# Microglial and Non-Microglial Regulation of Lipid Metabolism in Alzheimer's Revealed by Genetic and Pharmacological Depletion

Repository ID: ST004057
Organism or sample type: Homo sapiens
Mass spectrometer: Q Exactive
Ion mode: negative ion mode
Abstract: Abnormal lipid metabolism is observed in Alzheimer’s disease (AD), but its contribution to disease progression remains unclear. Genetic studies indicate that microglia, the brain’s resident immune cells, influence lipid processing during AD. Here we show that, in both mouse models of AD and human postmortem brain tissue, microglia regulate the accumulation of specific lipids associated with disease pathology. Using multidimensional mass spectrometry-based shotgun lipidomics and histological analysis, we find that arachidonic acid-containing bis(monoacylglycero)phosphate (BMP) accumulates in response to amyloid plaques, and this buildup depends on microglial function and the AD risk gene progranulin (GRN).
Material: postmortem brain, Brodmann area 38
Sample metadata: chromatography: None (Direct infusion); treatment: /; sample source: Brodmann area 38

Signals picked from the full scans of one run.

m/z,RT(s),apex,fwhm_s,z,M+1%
861.886,110,3.2e4,4,-,-
620.860,110,3.1e4,7,-,-
630.535,110,3.1e4,5,-,-
926.418,111,5.2e4,4,-,-
678.902,111,4.7e4,9,-,-
968.935,111,4.6e4,4,-,-
856.562,111,4.6e4,3,-,-
976.415,111,4.1e4,10,-,-
991.520,111,3.9e4,12,-,-
845.558,111,3.7e4,4,-,-
915.579,111,3.7e4,7,-,-
909.418,111,3.5e4,7,-,-
828.568,111,2.8e4,5,-,-
843.427,111,5.2e4,5,-,-
803.338,111,5.1e4,29,-,-
699.471,111,4.6e4,6,-,-
702.509,111,4.1e4,5,-,-
593.231,111,3.9e4,3,-,-
660.547,111,3.9e4,4,-,-
771.528,111,3.7e4,13,-,-
872.529,111,3.6e4,5,-,-
759.288,111,3.3e4,4,-,-
800.926,111,3.3e4,3,-,-
768.950,112,4.3e4,4,-,-
782.490,112,4.1e4,2,-,-
582.278,112,3.1e4,5,-,-
988.835,115,4.4e4,12,-,-
702.510,115,3.9e4,7,-,-
595.883,115,3.9e4,4,-,-
696.473,115,3.5e4,3,-,-
869.547,115,3.0e4,4,-,-
640.942,116,4.5e4,10,-,-
846.542,116,5.0e4,9,-,-
664.342,116,4.2e4,20,-,-
643.549,116,3.6e4,4,-,-
627.447,116,3.2e4,4,-,-
890.924,117,5.2e4,15,-,-
721.495,117,4.8e4,19,-,-
744.511,117,4.7e4,12,-,-
629.541,117,4.2e4,16,-,-
